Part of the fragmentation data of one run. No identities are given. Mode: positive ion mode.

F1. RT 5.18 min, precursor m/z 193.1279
strong (>30%): 191.1076 185.9228 179.9943 176.9826 175.1162 170.9809 168.9810 167.9790 157.0437 153.9449 153.0208 149.9680 149.9401 146.0289 135.0073 107.9660
medium (5-30%): 177.1071

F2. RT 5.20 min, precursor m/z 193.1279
strong (>30%): 191.1213 176.0178 175.0530 171.0408 167.9789 149.9522 133.9713 107.9660
medium (5-30%): 170.0872 135.0004

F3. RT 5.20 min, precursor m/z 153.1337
strong (>30%): 136.1216 112.0034 111.0097 101.9535

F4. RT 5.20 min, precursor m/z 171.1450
strong (>30%): 153.1264 147.0163 135.1140 128.1047 107.0902 93.0694
medium (5-30%): 160.8286 156.0678 150.0132 148.9768 148.0191 136.1169 128.9640 112.0835 111.1208 111.0809

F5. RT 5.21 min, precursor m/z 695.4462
strong (>30%): 693.5177 693.4091 681.6436 675.0366 650.9238 601.9471 590.9123 580.3486 564.8661 556.8278 549.2991 524.2703 475.2300 437.8694 366.2841 339.2230 339.1790 334.0321 321.9150 303.9804 303.8659 274.9688

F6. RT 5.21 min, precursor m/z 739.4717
strong (>30%): 737.5209 737.4410 686.8793 655.1693 634.7713 629.0995 618.0499 608.7907 567.3230 490.1927 482.9031 347.9003 279.0983 214.1115
medium (5-30%): 737.2129 569.9324 540.9747 242.9165

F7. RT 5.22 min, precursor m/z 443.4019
strong (>30%): 340.3213
medium (5-30%): 441.3614 427.3134 401.8151 401.3366 385.0515 384.9812 357.9662 355.2159 343.3066 341.3212 338.3003 337.1011 323.3143 322.3294 322.3044 320.2937 268.2666 227.0591 219.0542 218.9128 95.0821

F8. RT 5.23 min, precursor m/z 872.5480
strong (>30%): 870.6040 869.4948 834.4143 809.8839 806.6880 785.3348 779.9968 763.8171 738.9484 674.4374 674.2979 673.8898 651.6349 532.8380 480.2269 466.9562 353.1715 343.9336 241.2357 240.2324 142.9415 131.0717

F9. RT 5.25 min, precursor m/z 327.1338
strong (>30%): 325.3224 325.2693 325.1933 294.8266 287.9120 286.2831 285.2833 283.2654 282.2215 278.9122 276.1347 267.2800 240.2293 200.1741 188.9710 165.9429 157.0537 153.0723 149.9766 149.1348 142.9394
medium (5-30%): 215.2018

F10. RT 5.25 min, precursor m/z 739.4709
strong (>30%): 680.8129 674.9489 612.8230 609.9254 578.0790 568.2808 567.5127 567.3004 565.8503 554.9802 548.9403 523.2732 499.3315 468.0149 430.9113 426.0721 395.3285 343.0817 338.8311 327.1193 318.8808 270.9126

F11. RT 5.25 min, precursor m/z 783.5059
strong (>30%): 780.5357 769.2207 741.9909 723.2290 721.2827 717.0621 696.4184 686.9160 630.6976 620.8628 612.3256 611.3148 497.4393 456.9029 428.7334 368.9507 345.9363 339.1058 337.1485 257.0522 171.1397 119.0838

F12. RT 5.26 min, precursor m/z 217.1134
strong (>30%): 215.0880 212.9718 174.9873 93.0195

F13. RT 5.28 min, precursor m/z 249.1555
strong (>30%): 247.1487 227.9500 224.1450 215.1665 214.1462 205.1471 187.9901 135.1274
medium (5-30%): 219.8024 215.2686

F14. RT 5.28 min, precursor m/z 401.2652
strong (>30%): 268.2614
medium (5-30%): 399.4926 399.2801 399.2302 398.7850 398.2846 395.7870 370.2009 360.1295 311.1118 280.1626 269.2610 243.0713 229.1080 222.9194 199.1642 161.9482 153.1484 151.0749
weak (<5%): 341.8441

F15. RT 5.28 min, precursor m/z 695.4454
strong (>30%): 674.1418 673.6271 673.1038 670.5408 665.6552 553.3582 523.2610 409.2788 393.3098 383.3232 369.2712 280.1326 269.2643 246.9236 235.1585
medium (5-30%): 693.5745 647.4049 486.2662 480.4659 426.2440 392.1774 364.2796

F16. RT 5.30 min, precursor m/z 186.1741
strong (>30%): 173.0789 161.1264 156.1327 154.1264 144.1164 144.0853 143.1221 142.9650 142.1318 140.1044 136.1029 129.0950 128.1202 128.1005 125.9853 116.0891 110.1037
medium (5-30%): 184.1715

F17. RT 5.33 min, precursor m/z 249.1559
strong (>30%): 230.1571 226.1332 225.1499 221.1998 215.1518 214.2160 214.1402 212.1042 209.9192 204.0712 201.0583 189.0910 151.1091 143.1149
medium (5-30%): 247.1236 162.0672

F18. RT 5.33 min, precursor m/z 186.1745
strong (>30%): 182.0552 168.0690 156.1347 144.0948 143.0744 142.1269 128.1046 122.0876 114.0975 100.0776
medium (5-30%): 184.0634 182.1519 163.1175 161.9608 161.0556 157.0135 153.1287 147.0981 146.1248 143.1149

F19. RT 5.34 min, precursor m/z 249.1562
strong (>30%): 224.1567 223.1434 222.1120 206.1398 205.2181 193.1120 149.0105
medium (5-30%): 225.7861

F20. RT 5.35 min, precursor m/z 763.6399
strong (>30%): 763.6295 761.1197 714.8299 393.3113 393.0010 335.2944 290.2496 268.2714 193.9839 138.0221 133.0813
medium (5-30%): 762.1334 745.5325 674.2548 606.6852 483.2169 403.0114 393.3442 369.2034 327.3498 221.1375 126.0522

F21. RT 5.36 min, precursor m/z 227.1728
strong (>30%): 223.1540 214.1445 210.1614 209.1542 209.1127 205.1355 185.1121 178.1302 177.1223 156.0575 153.1290 153.0916 152.1208 135.1209 133.1042 111.1227 111.0849 109.0726
medium (5-30%): 225.1873 225.1080 225.0005 135.9473

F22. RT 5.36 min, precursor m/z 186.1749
strong (>30%): 161.1246 156.1346 152.9661 151.0748 146.0021 143.1291 128.9503 128.1067
medium (5-30%): 164.0997 107.8707

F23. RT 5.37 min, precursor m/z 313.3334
strong (>30%): 268.2630
medium (5-30%): 296.6809 295.1032 271.2794 270.2653 269.2674 268.2012 263.9465 254.2431 205.1358 109.0998
weak (<5%): 310.9857 295.0383 277.9858 271.0468 268.7750 268.1132 267.1400 245.9212 199.1728 114.9558 99.0454

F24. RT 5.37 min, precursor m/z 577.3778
strong (>30%): 568.8498 538.8293 536.1218 514.2820 508.3972 491.9473 488.1155 472.5661 464.0882 449.2964 405.2119 383.2963 365.2679 361.1912 353.0328 349.1705 348.2788 273.1045 268.2631 230.1031 213.1082 202.8823

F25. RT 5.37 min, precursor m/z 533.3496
strong (>30%): 531.3459 530.3191 524.3293 498.4735 494.2845 492.2871 490.9196 487.9529 473.2021 450.0769 427.2554 425.2631 337.2067 325.2864 317.1491 311.9373 269.2580 258.8511 222.1124 219.0569
medium (5-30%): 531.1487 511.9745

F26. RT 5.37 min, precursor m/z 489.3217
strong (>30%): 487.2850 486.3544 485.9815 485.5824 450.1022 436.6752 430.1515 406.1857 405.1198 397.0034 391.7917 385.6682 350.3240 336.8999 317.1633 313.8167 242.1851 186.1073 112.9635
medium (5-30%): 264.2666 241.9344

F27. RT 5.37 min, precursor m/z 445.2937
strong (>30%): 443.3654 443.1769 442.3689 439.0692 397.2928 396.1278 380.9200 377.2476 358.1880 358.0938 357.1833 331.9951 320.1289 301.3220 277.1074 268.2827 264.9268 233.1341 217.0532 211.9828 208.9463 177.1123

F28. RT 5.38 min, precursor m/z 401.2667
strong (>30%): 399.2464 390.0569 369.1951 366.7486 366.2116 359.2356 355.8947 339.9084 335.0181 307.0999 304.1954 296.1945 280.0929 268.2762 229.0178
medium (5-30%): 387.3816 357.1654

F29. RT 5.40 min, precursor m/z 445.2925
strong (>30%): 429.3722 414.3588 407.9804 382.1094 379.4655 376.9697 359.2660 344.2547 340.3270 250.9389 208.9694 200.1710 197.2150
medium (5-30%): 380.4505 291.0637

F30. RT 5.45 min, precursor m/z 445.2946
strong (>30%): 443.2606 442.3102 441.9630 429.2316 426.1908 424.1519 413.2696 410.2417 395.9970 383.1482 341.3294 296.7906 295.1749 273.1208 235.0732 217.1205 210.9007
medium (5-30%): 299.9558

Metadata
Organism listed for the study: Homo sapiens
Acquired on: maXis
Title: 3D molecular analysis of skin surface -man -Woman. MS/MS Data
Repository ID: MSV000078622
